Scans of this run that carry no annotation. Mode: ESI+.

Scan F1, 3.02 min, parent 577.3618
pic 150.091 / 127
pic 153.070 / 60
pic 170.111 / 58
pic 245.165 / 1000
pic 246.169 / 198
pic 270.119 / 74
pic 273.160 / 83
pic 293.170 / 57
pic 301.150 / 64
pic 309.219 / 55
pic 328.138 / 59
pic 347.151 / 65
pic 453.744 / 59
pic 486.710 / 63
pic 531.726 / 56
pic 532.718 / 61
pic 568.314 / 58
pic 575.278 / 68

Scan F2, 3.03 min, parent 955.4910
pic 140.068 / 680
pic 251.194 / 640
pic 280.088 / 707
pic 410.146 / 813
pic 412.285 / 653
pic 463.197 / 653
pic 488.329 / 640
pic 512.667 / 773
pic 562.271 / 693
pic 566.186 / 693
pic 573.249 / 653
pic 733.290 / 680
pic 824.368 / 1000
pic 870.172 / 747
pic 911.400 / 693
pic 927.262 / 667
pic 937.423 / 773
pic 953.354 / 733

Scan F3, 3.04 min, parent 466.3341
pic 150.092 / 178
pic 159.120 / 86
pic 184.095 / 86
pic 199.106 / 89
pic 199.145 / 175
pic 209.131 / 101
pic 227.142 / 154
pic 227.180 / 136
pic 229.163 / 92
pic 319.243 / 204
pic 337.252 / 192
pic 338.251 / 170
pic 412.285 / 978
pic 413.287 / 521
pic 430.293 / 1000
pic 431.297 / 134
pic 448.305 / 332
pic 449.307 / 91

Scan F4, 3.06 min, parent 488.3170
pic 150.091 / 1000
pic 155.087 / 433
pic 168.104 / 795
pic 233.132 / 402
pic 279.106 / 417
pic 280.094 / 457
pic 310.142 / 449
pic 333.195 / 425
pic 374.706 / 716
pic 376.718 / 709
pic 377.216 / 716
pic 383.705 / 701
pic 384.218 / 449
pic 388.702 / 433
pic 390.091 / 441
pic 390.721 / 433
pic 470.290 / 512
pic 486.211 / 677

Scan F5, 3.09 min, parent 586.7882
pic 150.093 / 187
pic 151.096 / 126
pic 165.066 / 96
pic 308.124 / 146
pic 330.123 / 93
pic 436.176 / 87
pic 450.917 / 87
pic 491.704 / 110
pic 493.195 / 114
pic 546.211 / 89
pic 568.276 / 87
pic 574.750 / 104
pic 575.209 / 91
pic 577.240 / 122
pic 583.759 / 1000
pic 584.257 / 756
pic 584.755 / 442
pic 585.261 / 166

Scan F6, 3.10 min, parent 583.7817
pic 150.090 / 1000
pic 279.106 / 348
pic 308.130 / 874
pic 309.137 / 638
pic 353.137 / 338
pic 390.188 / 319
pic 432.663 / 435
pic 441.195 / 430
pic 441.670 / 314
pic 491.207 / 923
pic 491.707 / 464
pic 496.209 / 474
pic 498.722 / 314
pic 505.200 / 401
pic 505.716 / 638
pic 558.235 / 309
pic 574.265 / 411
pic 575.229 / 377

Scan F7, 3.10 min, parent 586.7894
pic 150.092 / 335
pic 308.125 / 258
pic 353.131 / 162
pic 433.177 / 140
pic 441.665 / 136
pic 480.194 / 122
pic 491.206 / 138
pic 491.713 / 248
pic 492.209 / 151
pic 501.181 / 117
pic 505.219 / 135
pic 505.718 / 132
pic 506.229 / 111
pic 526.709 / 122
pic 583.757 / 1000
pic 584.259 / 595
pic 584.761 / 723
pic 585.263 / 165

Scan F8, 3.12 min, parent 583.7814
pic 150.093 / 1000
pic 241.106 / 276
pic 308.129 / 619
pic 372.120 / 257
pic 393.664 / 432
pic 442.168 / 284
pic 478.884 / 245
pic 491.203 / 358
pic 491.705 / 300
pic 494.215 / 245
pic 501.182 / 245
pic 504.160 / 249
pic 505.215 / 280
pic 524.629 / 237
pic 542.186 / 261
pic 574.761 / 276
pic 578.767 / 261
pic 580.754 / 292

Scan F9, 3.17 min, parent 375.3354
pic 134.987 / 48
pic 152.070 / 43
pic 199.058 / 49
pic 218.101 / 47
pic 223.099 / 44
pic 238.213 / 53
pic 247.173 / 45
pic 253.169 / 67
pic 256.110 / 47
pic 265.109 / 48
pic 270.242 / 1000
pic 271.250 / 93
pic 281.258 / 45
pic 289.045 / 48
pic 299.126 / 53
pic 299.163 / 44
pic 300.032 / 45
pic 373.204 / 94

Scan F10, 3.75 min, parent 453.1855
pic 57.980 / 885
pic 113.111 / 1000
pic 170.046 / 1000
pic 215.079 / 827
pic 282.130 / 693
pic 293.048 / 770
pic 298.913 / 693
pic 309.258 / 693
pic 310.232 / 885
pic 375.213 / 770
pic 377.217 / 827
pic 386.977 / 1000
pic 387.185 / 693
pic 388.333 / 712
pic 434.516 / 808
pic 451.095 / 750
pic 451.215 / 693
pic 451.374 / 693

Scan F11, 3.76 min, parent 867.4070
pic 226.948 / 63
pic 280.178 / 69
pic 371.990 / 66
pic 383.154 / 66
pic 391.217 / 85
pic 418.219 / 85
pic 437.193 / 126
pic 437.317 / 72
pic 453.168 / 1000
pic 453.270 / 70
pic 454.169 / 389
pic 455.170 / 173
pic 456.178 / 75
pic 507.293 / 64
pic 559.398 / 75
pic 685.319 / 66
pic 688.418 / 64
pic 711.314 / 69

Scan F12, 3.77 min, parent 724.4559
pic 143.068 / 75
pic 148.004 / 102
pic 289.004 / 104
pic 303.112 / 82
pic 307.179 / 75
pic 315.208 / 75
pic 390.949 / 70
pic 437.194 / 1000
pic 438.198 / 425
pic 439.192 / 82
pic 441.145 / 85
pic 453.184 / 75
pic 546.761 / 82
pic 564.242 / 82
pic 625.902 / 78
pic 640.158 / 73
pic 668.348 / 73
pic 720.286 / 85

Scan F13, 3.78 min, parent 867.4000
pic 150.096 / 46
pic 165.090 / 56
pic 175.089 / 52
pic 184.068 / 45
pic 206.909 / 42
pic 299.881 / 57
pic 325.230 / 55
pic 437.192 / 72
pic 452.999 / 61
pic 453.168 / 1000
pic 454.170 / 498
pic 455.171 / 194
pic 456.160 / 94
pic 457.175 / 82
pic 538.125 / 54
pic 637.693 / 57
pic 726.662 / 49
pic 851.924 / 47

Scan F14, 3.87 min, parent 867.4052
pic 437.196 / 51
pic 453.169 / 1000
pic 454.172 / 229
pic 455.170 / 118

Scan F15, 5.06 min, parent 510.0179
pic 176.020 / 796
pic 188.925 / 889
pic 233.032 / 833
pic 236.925 / 944
pic 239.169 / 926
pic 311.251 / 833
pic 312.261 / 778
pic 331.298 / 889
pic 366.856 / 833
pic 375.144 / 833
pic 401.299 / 759
pic 425.133 / 963
pic 428.179 / 833
pic 429.106 / 833
pic 448.167 / 796
pic 449.342 / 981
pic 452.038 / 926
pic 463.136 / 1000

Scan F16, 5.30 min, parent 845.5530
pic 133.098 / 729
pic 193.942 / 882
pic 216.945 / 746
pic 276.135 / 797
pic 307.165 / 712
pic 455.145 / 712
pic 487.836 / 746
pic 493.342 / 848
pic 496.574 / 746
pic 501.816 / 763
pic 531.447 / 814
pic 544.617 / 1000
pic 546.058 / 712
pic 724.501 / 763
pic 727.466 / 831
pic 747.349 / 933
pic 796.527 / 746
pic 843.507 / 899

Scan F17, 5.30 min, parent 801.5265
pic 226.945 / 965
pic 301.112 / 825
pic 315.201 / 983
pic 352.918 / 755
pic 358.130 / 772
pic 371.161 / 790
pic 449.037 / 965
pic 453.304 / 719
pic 469.316 / 719
pic 499.941 / 807
pic 538.592 / 790
pic 559.115 / 719
pic 601.669 / 1000
pic 653.576 / 860
pic 669.269 / 790
pic 746.114 / 877
pic 766.975 / 790
pic 798.578 / 860

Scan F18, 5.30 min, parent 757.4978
pic 110.054 / 871
pic 158.962 / 741
pic 200.953 / 797
pic 220.944 / 778
pic 307.190 / 741
pic 353.015 / 834
pic 415.013 / 852
pic 442.317 / 834
pic 443.121 / 889
pic 507.203 / 871
pic 531.089 / 760
pic 583.147 / 926
pic 623.097 / 834
pic 635.744 / 778
pic 669.001 / 871
pic 677.262 / 852
pic 710.879 / 1000
pic 711.022 / 760

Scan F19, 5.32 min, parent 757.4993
pic 123.116 / 937
pic 357.150 / 889
pic 415.988 / 635
pic 439.204 / 1000
pic 454.170 / 651
pic 489.117 / 984
pic 505.121 / 651
pic 535.194 / 730
pic 601.099 / 667
pic 603.761 / 778
pic 639.076 / 857
pic 647.111 / 714
pic 663.438 / 635
pic 682.296 / 746
pic 718.387 / 841
pic 734.619 / 746
pic 751.332 / 587
pic 753.543 / 619

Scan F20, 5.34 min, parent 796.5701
pic 119.050 / 886
pic 132.990 / 774
pic 147.081 / 905
pic 158.965 / 774
pic 277.218 / 981
pic 278.901 / 981
pic 279.223 / 811
pic 294.221 / 774
pic 346.135 / 1000
pic 408.074 / 868
pic 417.218 / 830
pic 493.882 / 792
pic 572.313 / 774
pic 626.530 / 792
pic 664.741 / 774
pic 679.409 / 792
pic 752.003 / 811
pic 764.757 / 868

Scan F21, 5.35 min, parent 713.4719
pic 135.001 / 696
pic 200.953 / 623
pic 215.087 / 884
pic 303.074 / 681
pic 320.164 / 696
pic 399.214 / 1000
pic 416.974 / 667
pic 476.097 / 681
pic 479.974 / 681
pic 481.126 / 710
pic 485.093 / 652
pic 506.061 / 696
pic 513.254 / 667
pic 559.671 / 652
pic 569.232 / 696
pic 574.796 / 696
pic 577.380 / 739
pic 709.506 / 725

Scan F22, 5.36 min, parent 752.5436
pic 121.067 / 561
pic 165.098 / 512
pic 177.105 / 512
pic 233.203 / 537
pic 257.185 / 647
pic 338.272 / 1000
pic 366.141 / 573
pic 435.301 / 647
pic 442.157 / 476
pic 468.205 / 549
pic 498.052 / 585
pic 624.778 / 537
pic 625.908 / 463
pic 636.759 / 500
pic 643.309 / 659
pic 682.484 / 659
pic 708.415 / 463
pic 709.480 / 573

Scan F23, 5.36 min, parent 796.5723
pic 133.001 / 695
pic 135.121 / 746
pic 161.891 / 712
pic 178.139 / 763
pic 223.061 / 712
pic 225.129 / 831
pic 233.184 / 746
pic 260.216 / 848
pic 284.163 / 644
pic 313.177 / 780
pic 363.260 / 729
pic 394.088 / 644
pic 411.054 / 1000
pic 412.884 / 644
pic 490.217 / 763
pic 588.774 / 661
pic 686.441 / 661
pic 697.077 / 729

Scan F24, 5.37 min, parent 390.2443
pic 152.060 / 608
pic 166.076 / 722
pic 183.044 / 557
pic 197.028 / 734
pic 269.097 / 836
pic 291.191 / 1000
pic 292.176 / 570
pic 310.203 / 836
pic 313.095 / 582
pic 323.208 / 544
pic 325.172 / 595
pic 343.168 / 595
pic 351.681 / 747
pic 352.080 / 544
pic 352.727 / 544
pic 373.157 / 683
pic 387.294 / 557
pic 387.726 / 810

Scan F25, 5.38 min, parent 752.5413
pic 89.981 / 637
pic 158.962 / 649
pic 216.057 / 611
pic 234.189 / 741
pic 235.154 / 572
pic 247.154 / 649
pic 277.218 / 1000
pic 294.938 / 598
pic 309.198 / 649
pic 323.151 / 663
pic 338.283 / 572
pic 355.154 / 637
pic 437.183 / 883
pic 575.391 / 688
pic 595.908 / 584
pic 655.001 / 676
pic 669.809 / 598
pic 673.125 / 572

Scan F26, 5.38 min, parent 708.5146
pic 133.084 / 608
pic 147.081 / 757
pic 177.112 / 730
pic 226.957 / 743
pic 233.183 / 554
pic 289.025 / 865
pic 293.211 / 595
pic 371.161 / 1000
pic 374.913 / 648
pic 426.825 / 784
pic 503.206 / 595
pic 618.297 / 541
pic 627.197 / 608
pic 634.490 / 581
pic 663.278 / 595
pic 663.853 / 703
pic 667.426 / 541
pic 706.386 / 608

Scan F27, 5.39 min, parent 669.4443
pic 102.066 / 850
pic 134.096 / 800
pic 199.089 / 716
pic 213.112 / 683
pic 230.155 / 683
pic 235.200 / 850
pic 243.119 / 866
pic 313.007 / 800
pic 365.161 / 899
pic 435.121 / 1000
pic 480.775 / 683
pic 522.769 / 700
pic 543.071 / 866
pic 548.128 / 883
pic 563.107 / 800
pic 571.435 / 733
pic 575.238 / 733
pic 622.401 / 700

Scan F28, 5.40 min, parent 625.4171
pic 147.999 / 630
pic 230.115 / 644
pic 261.894 / 713
pic 271.147 / 617
pic 288.928 / 877
pic 292.196 / 617
pic 293.201 / 589
pic 305.722 / 672
pic 329.745 / 809
pic 341.047 / 699
pic 357.207 / 1000
pic 385.244 / 576
pic 401.933 / 644
pic 406.338 / 589
pic 462.947 / 809
pic 487.541 / 603
pic 561.932 / 809
pic 603.349 / 658

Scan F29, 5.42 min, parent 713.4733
pic 133.983 / 662
pic 134.105 / 662
pic 241.177 / 955
pic 289.126 / 647
pic 375.211 / 941
pic 391.244 / 735
pic 397.009 / 853
pic 424.907 / 853
pic 447.980 / 662
pic 463.234 / 647
pic 591.291 / 720
pic 613.471 / 691
pic 613.871 / 662
pic 616.225 / 706
pic 636.717 / 647
pic 655.617 / 720
pic 662.320 / 676
pic 709.487 / 1000

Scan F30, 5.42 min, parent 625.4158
pic 155.069 / 558
pic 180.091 / 623
pic 200.101 / 597
pic 219.028 / 610
pic 226.953 / 675
pic 243.124 / 1000
pic 250.935 / 623
pic 254.885 / 662
pic 314.177 / 558
pic 337.112 / 974
pic 338.270 / 532
pic 339.270 / 636
pic 348.174 / 623
pic 356.907 / 831
pic 419.228 / 532
pic 513.250 / 558
pic 524.231 / 610
pic 582.151 / 610

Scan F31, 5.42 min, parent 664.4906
pic 131.066 / 794
pic 147.088 / 857
pic 183.035 / 651
pic 233.194 / 698
pic 265.166 / 809
pic 276.237 / 651
pic 277.186 / 1000
pic 281.148 / 746
pic 321.233 / 746
pic 353.239 / 825
pic 356.899 / 667
pic 391.185 / 683
pic 392.879 / 778
pic 442.366 / 698
pic 542.121 / 683
pic 564.199 / 857
pic 581.302 / 667
pic 647.446 / 953

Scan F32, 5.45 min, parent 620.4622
pic 121.894 / 568
pic 127.036 / 592
pic 133.095 / 654
pic 162.949 / 629
pic 233.192 / 815
pic 235.133 / 543
pic 278.216 / 506
pic 289.163 / 506
pic 307.940 / 580
pic 313.183 / 531
pic 338.114 / 531
pic 375.275 / 494
pic 385.237 / 580
pic 401.156 / 568
pic 405.488 / 506
pic 554.799 / 728
pic 603.407 / 1000
pic 618.372 / 568

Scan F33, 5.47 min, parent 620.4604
pic 121.065 / 256
pic 165.087 / 244
pic 201.079 / 256
pic 209.117 / 267
pic 234.192 / 291
pic 266.176 / 256
pic 278.219 / 267
pic 299.175 / 302
pic 307.165 / 256
pic 317.162 / 250
pic 334.373 / 256
pic 397.934 / 349
pic 439.291 / 273
pic 453.135 / 378
pic 540.177 / 285
pic 603.409 / 1000
pic 604.405 / 407
pic 605.424 / 273

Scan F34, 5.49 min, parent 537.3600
pic 155.073 / 734
pic 159.082 / 683
pic 186.080 / 658
pic 288.927 / 835
pic 333.010 / 633
pic 343.212 / 671
pic 372.889 / 759
pic 401.100 / 607
pic 404.055 / 645
pic 439.951 / 620
pic 465.248 / 607
pic 466.518 / 607
pic 488.944 / 784
pic 491.169 / 633
pic 494.775 / 658
pic 498.505 / 822
pic 535.336 / 1000
pic 535.819 / 822

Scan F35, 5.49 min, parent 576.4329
pic 133.084 / 489
pic 147.087 / 316
pic 159.113 / 353
pic 165.089 / 1000
pic 221.133 / 609
pic 233.190 / 737
pic 277.219 / 662
pic 312.057 / 368
pic 352.059 / 368
pic 389.389 / 353
pic 409.309 / 331
pic 428.789 / 399
pic 511.767 / 346
pic 515.367 / 331
pic 537.206 / 331
pic 559.384 / 444
pic 560.389 / 519
pic 573.331 / 368

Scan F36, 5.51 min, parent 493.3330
pic 155.077 / 785
pic 183.098 / 620
pic 214.116 / 734
pic 223.915 / 582
pic 236.233 / 608
pic 236.977 / 582
pic 243.128 / 570
pic 267.161 / 671
pic 287.153 / 620
pic 293.216 / 1000
pic 297.051 / 620
pic 299.092 / 658
pic 320.011 / 671
pic 324.218 / 570
pic 377.167 / 608
pic 398.080 / 570
pic 462.520 / 557
pic 465.160 / 582

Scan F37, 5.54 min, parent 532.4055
pic 121.064 / 322
pic 127.036 / 283
pic 158.964 / 270
pic 165.092 / 309
pic 177.120 / 355
pic 209.121 / 421
pic 287.143 / 335
pic 303.135 / 368
pic 305.146 / 335
pic 315.166 / 355
pic 321.251 / 329
pic 373.184 / 276
pic 382.072 / 296
pic 403.227 / 540
pic 430.786 / 382
pic 462.233 / 303
pic 515.358 / 1000
pic 516.362 / 493

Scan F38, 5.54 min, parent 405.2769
pic 131.089 / 513
pic 140.988 / 575
pic 167.039 / 513
pic 193.917 / 450
pic 202.904 / 600
pic 229.003 / 713
pic 258.050 / 475
pic 268.996 / 438
pic 277.135 / 700
pic 291.221 / 713
pic 293.213 / 812
pic 306.127 / 475
pic 326.332 / 587
pic 336.177 / 463
pic 340.684 / 488
pic 356.156 / 612
pic 371.257 / 500
pic 403.351 / 1000

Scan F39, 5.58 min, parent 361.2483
pic 95.088 / 460
pic 107.049 / 405
pic 140.141 / 396
pic 175.116 / 423
pic 178.040 / 468
pic 209.145 / 442
pic 235.145 / 468
pic 245.094 / 450
pic 251.207 / 396
pic 283.167 / 405
pic 286.307 / 577
pic 295.174 / 468
pic 298.896 / 414
pic 302.194 / 414
pic 331.182 / 559
pic 340.930 / 504
pic 359.177 / 477
pic 359.209 / 1000

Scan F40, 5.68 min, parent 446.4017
pic 136.097 / 472
pic 144.101 / 396
pic 177.110 / 387
pic 207.133 / 387
pic 272.845 / 434
pic 315.180 / 425
pic 352.937 / 425
pic 365.139 / 661
pic 366.150 / 689
pic 383.156 / 981
pic 387.815 / 434
pic 401.165 / 802
pic 406.183 / 396
pic 408.154 / 434
pic 420.203 / 491
pic 428.302 / 1000
pic 437.171 / 387
pic 444.342 / 670

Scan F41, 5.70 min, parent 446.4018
pic 162.114 / 511
pic 169.846 / 521
pic 207.070 / 489
pic 254.203 / 521
pic 267.900 / 479
pic 333.173 / 468
pic 337.163 / 787
pic 343.194 / 511
pic 347.210 / 564
pic 365.150 / 1000
pic 367.108 / 521
pic 383.161 / 574
pic 390.843 / 468
pic 401.172 / 819
pic 406.174 / 500
pic 406.206 / 521
pic 425.178 / 543
pic 429.213 / 862

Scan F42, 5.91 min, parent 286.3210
pic 98.981 / 658
pic 110.010 / 532
pic 144.099 / 595
pic 151.080 / 633
pic 155.109 / 658
pic 185.128 / 557
pic 196.950 / 569
pic 196.992 / 886
pic 227.956 / 722
pic 239.025 / 532
pic 243.138 / 595
pic 247.242 / 582
pic 249.111 / 582
pic 257.137 / 646
pic 264.931 / 582
pic 266.151 / 734
pic 268.298 / 544
pic 284.298 / 1000

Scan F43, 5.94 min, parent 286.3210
pic 105.070 / 331
pic 113.128 / 282
pic 132.930 / 282
pic 155.112 / 355
pic 178.897 / 298
pic 207.202 / 282
pic 213.166 / 298
pic 217.115 / 371
pic 239.198 / 314
pic 270.081 / 355
pic 274.129 / 355
pic 275.187 / 419
pic 279.077 / 363
pic 284.294 / 1000

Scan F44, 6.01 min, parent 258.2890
pic 109.108 / 286
pic 111.115 / 181
pic 145.007 / 210
pic 155.111 / 195
pic 162.977 / 200
pic 167.180 / 229
pic 170.932 / 200
pic 181.099 / 243
pic 189.163 / 190
pic 207.170 / 186
pic 218.972 / 205
pic 219.105 / 186
pic 221.130 / 248
pic 232.094 / 210
pic 236.123 / 181
pic 240.270 / 262
pic 256.266 / 324
pic 256.303 / 1000

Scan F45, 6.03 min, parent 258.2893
pic 123.116 / 158
pic 129.930 / 130
pic 133.061 / 164
pic 138.100 / 229
pic 150.953 / 147
pic 156.074 / 181
pic 162.944 / 161
pic 171.062 / 168
pic 179.963 / 298
pic 181.129 / 164
pic 194.081 / 147
pic 196.062 / 147
pic 204.113 / 144
pic 231.101 / 127
pic 233.957 / 161
pic 234.941 / 137
pic 256.264 / 151
pic 256.300 / 1000

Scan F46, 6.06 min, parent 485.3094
pic 177.115 / 592
pic 243.948 / 531
pic 254.142 / 551
pic 265.148 / 480
pic 285.074 / 673
pic 351.092 / 551
pic 365.145 / 990
pic 371.166 / 694
pic 383.152 / 1000
pic 401.165 / 694
pic 411.239 / 970
pic 420.737 / 622
pic 424.175 / 980
pic 437.174 / 602
pic 442.199 / 500
pic 463.170 / 837
pic 464.182 / 510
pic 476.495 / 653

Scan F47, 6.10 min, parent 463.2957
pic 188.102 / 459
pic 221.133 / 459
pic 225.119 / 459
pic 235.069 / 402
pic 302.135 / 418
pic 344.883 / 418
pic 389.216 / 434
pic 401.175 / 443
pic 414.166 / 451
pic 415.212 / 402
pic 426.217 / 557
pic 435.520 / 492
pic 438.261 / 451
pic 441.257 / 459
pic 441.776 / 467
pic 446.209 / 590
pic 460.258 / 467
pic 461.284 / 1000

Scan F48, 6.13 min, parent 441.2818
pic 166.090 / 379
pic 167.098 / 507
pic 177.109 / 1000
pic 183.105 / 379
pic 188.080 / 341
pic 200.806 / 447
pic 207.107 / 356
pic 232.134 / 447
pic 296.869 / 341
pic 314.152 / 401
pic 333.228 / 371
pic 353.222 / 424
pic 367.203 / 454
pic 380.067 / 379
pic 399.654 / 348
pic 402.300 / 341
pic 438.256 / 674
pic 438.757 / 765

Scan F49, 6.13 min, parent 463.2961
pic 123.074 / 554
pic 123.855 / 568
pic 177.109 / 635
pic 207.095 / 568
pic 245.988 / 594
pic 257.938 / 594
pic 260.100 / 594
pic 276.152 / 716
pic 364.314 / 784
pic 389.730 / 743
pic 396.957 / 581
pic 399.121 / 1000
pic 422.134 / 676
pic 435.134 / 649
pic 437.154 / 594
pic 452.286 / 608
pic 460.769 / 622
pic 460.803 / 649

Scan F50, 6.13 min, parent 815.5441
pic 195.094 / 520
pic 250.913 / 726
pic 337.196 / 493
pic 357.204 / 479
pic 415.228 / 534
pic 429.094 / 603
pic 480.810 / 479
pic 541.347 / 589
pic 551.302 / 520
pic 665.412 / 548
pic 673.032 / 562
pic 698.369 / 493
pic 729.396 / 507
pic 760.172 / 520
pic 767.085 / 507
pic 795.544 / 507
pic 812.470 / 1000
pic 813.484 / 945

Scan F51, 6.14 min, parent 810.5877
pic 140.089 / 398
pic 177.109 / 582
pic 205.018 / 459
pic 221.142 / 398
pic 221.165 / 531
pic 226.952 / 449
pic 227.133 / 428
pic 245.121 / 592
pic 247.203 / 428
pic 262.145 / 1000
pic 331.189 / 398
pic 331.928 / 398
pic 391.248 / 449
pic 479.175 / 398
pic 495.182 / 439
pic 689.357 / 398
pic 692.444 / 622
pic 741.045 / 419

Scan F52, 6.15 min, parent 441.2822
pic 158.065 / 437
pic 200.192 / 454
pic 253.151 / 538
pic 277.752 / 437
pic 294.829 / 471
pic 301.209 / 429
pic 311.197 / 395
pic 339.117 / 513
pic 358.183 / 395
pic 363.123 / 588
pic 371.159 / 1000
pic 384.086 / 420
pic 405.268 / 395
pic 422.360 / 454
pic 430.263 / 403
pic 438.249 / 655
pic 438.765 / 748
pic 439.292 / 748

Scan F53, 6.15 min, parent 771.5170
pic 102.066 / 672
pic 131.048 / 567
pic 149.098 / 717
pic 158.967 / 761
pic 287.163 / 821
pic 289.255 / 672
pic 293.212 / 746
pic 415.172 / 612
pic 462.263 / 672
pic 522.334 / 836
pic 566.788 / 612
pic 622.700 / 776
pic 624.265 / 702
pic 714.401 / 627
pic 727.349 / 806
pic 731.929 / 672
pic 759.816 / 597
pic 767.530 / 1000

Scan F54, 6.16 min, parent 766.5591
pic 134.105 / 777
pic 165.097 / 963
pic 177.112 / 1000
pic 216.924 / 833
pic 226.948 / 926
pic 247.201 / 796
pic 287.032 / 907
pic 293.201 / 815
pic 335.134 / 796
pic 406.250 / 944
pic 419.208 / 852
pic 422.822 / 815
pic 424.933 / 796
pic 427.072 / 796
pic 558.466 / 870
pic 685.371 / 833
pic 689.060 / 833
pic 698.580 / 852

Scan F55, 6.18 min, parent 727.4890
pic 188.067 / 1000
pic 235.127 / 857
pic 237.228 / 911
pic 245.131 / 786
pic 272.092 / 714
pic 301.147 / 714
pic 317.183 / 928
pic 357.182 / 732
pic 371.159 / 804
pic 389.919 / 714
pic 391.343 / 714
pic 413.839 / 678
pic 548.689 / 696
pic 642.340 / 768
pic 648.376 / 768
pic 700.332 / 696
pic 714.891 / 768
pic 724.539 / 768

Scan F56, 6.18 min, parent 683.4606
pic 134.101 / 800
pic 182.210 / 727
pic 194.930 / 727
pic 229.003 / 891
pic 270.967 / 818
pic 361.263 / 746
pic 365.143 / 836
pic 386.973 / 800
pic 419.227 / 818
pic 424.489 / 1000
pic 431.290 / 945
pic 441.768 / 800
pic 499.919 / 891
pic 598.332 / 982
pic 612.255 / 818
pic 614.394 / 927
pic 626.081 / 836
pic 681.407 / 854

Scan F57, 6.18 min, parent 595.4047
pic 85.112 / 783
pic 155.069 / 602
pic 170.088 / 494
pic 184.071 / 506
pic 215.087 / 446
pic 219.075 / 482
pic 249.170 / 651
pic 263.123 / 566
pic 274.129 / 446
pic 302.153 / 494
pic 309.199 / 542
pic 318.240 / 699
pic 325.240 / 1000
pic 332.981 / 446
pic 449.756 / 470
pic 477.826 / 482
pic 578.260 / 470
pic 593.338 / 699

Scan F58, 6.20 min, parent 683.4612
pic 185.115 / 481
pic 192.111 / 510
pic 245.128 / 434
pic 274.128 / 538
pic 314.294 / 538
pic 331.171 / 500
pic 332.182 / 490
pic 369.434 / 490
pic 371.163 / 462
pic 371.212 / 434
pic 385.248 / 425
pic 403.243 / 425
pic 405.312 / 500
pic 510.273 / 425
pic 597.327 / 1000
pic 598.315 / 547
pic 639.407 / 481
pic 664.509 / 519

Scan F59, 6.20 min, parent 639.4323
pic 142.060 / 506
pic 149.098 / 683
pic 163.104 / 659
pic 175.097 / 647
pic 185.082 / 529
pic 219.019 / 576
pic 232.085 / 565
pic 310.898 / 565
pic 317.108 / 518
pic 361.188 / 600
pic 365.138 / 1000
pic 372.227 / 518
pic 404.691 / 588
pic 420.182 / 565
pic 455.710 / 624
pic 513.181 / 506
pic 599.097 / 659
pic 624.235 / 541

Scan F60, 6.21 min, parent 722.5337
pic 133.104 / 727
pic 149.139 / 746
pic 178.115 / 727
pic 183.100 / 854
pic 247.205 / 746
pic 261.161 / 763
pic 262.926 / 746
pic 269.949 / 746
pic 292.241 / 946
pic 402.767 / 746
pic 452.999 / 872
pic 466.547 / 800
pic 468.049 / 1000
pic 531.805 / 818
pic 599.250 / 800
pic 606.855 / 746
pic 695.726 / 746
pic 705.464 / 1000

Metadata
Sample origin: Cyanobacteria
Instrument: maXis
Preparation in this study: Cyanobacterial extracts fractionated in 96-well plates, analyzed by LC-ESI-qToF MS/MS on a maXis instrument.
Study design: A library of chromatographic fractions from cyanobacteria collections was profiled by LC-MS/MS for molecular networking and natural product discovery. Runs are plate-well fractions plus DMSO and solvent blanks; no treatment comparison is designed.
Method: LC-ESI-qToF MS/MS, maXis
Project: Cyanobacteria
MassIVE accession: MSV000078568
